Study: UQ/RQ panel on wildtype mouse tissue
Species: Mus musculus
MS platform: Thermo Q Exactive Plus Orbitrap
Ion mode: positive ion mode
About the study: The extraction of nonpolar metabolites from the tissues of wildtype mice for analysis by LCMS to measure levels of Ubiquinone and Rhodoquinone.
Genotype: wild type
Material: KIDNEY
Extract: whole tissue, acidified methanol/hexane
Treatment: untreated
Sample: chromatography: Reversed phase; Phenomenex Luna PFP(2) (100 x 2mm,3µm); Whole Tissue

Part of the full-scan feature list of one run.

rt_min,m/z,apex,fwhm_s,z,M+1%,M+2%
11.35,907.608,1.7e4,7,-,-,-
11.35,814.529,5.4e4,1,-,-,-
11.35,770.538,5.1e4,3,-,-,-
11.35,876.553,2.5e4,2,-,-,-
11.36,747.522,4.8e4,6,-,-,-
11.37,884.527,1.8e4,9,-,-,-
11.37,885.552,2.3e4,2,-,-,-
11.37,902.570,2.2e4,2,-,-,-
11.37,867.455,2.0e4,1,-,-,-
11.38,814.530,6.4e4,3,-,-,-
11.38,882.493,2.3e4,3,-,-,-
11.38,876.561,2.5e4,6,-,-,-
11.38,900.549,1.7e4,3,-,-,-
11.39,810.504,2.7e4,3,-,-,-
11.39,840.438,1.7e4,4,-,-,-
11.39,763.491,2.7e4,2,-,-,-
11.39,867.464,2.1e4,5,-,-,-
11.39,912.567,2.4e4,6,-,-,-
11.40,878.583,1.9e4,2,-,-,-
11.40,829.571,2.8e4,6,-,-,-
11.41,770.526,4.3e4,1,-,-,-
11.41,810.620,6.4e4,2,-,-,-
11.42,900.574,2.0e4,1,-,-,-
11.42,804.580,2.0e4,2,-,-,-
11.42,770.542,4.8e4,3,-,-,-
11.42,763.509,2.8e4,4,-,-,-
11.42,810.506,2.8e4,1,-,-,-
11.43,795.605,2.9e4,4,-,-,-
11.45,900.577,2.1e4,1,-,-,-
11.45,902.589,2.1e4,1,-,-,-
11.46,890.596,2.0e4,1,-,-,-
11.46,902.568,2.4e4,2,1,55,-
11.46,814.531,6.4e4,1,-,-,-
11.47,706.597,2.4e4,9,-,-,-
11.47,876.553,2.7e4,3,-,-,-
11.48,798.529,1.8e4,1,-,-,-
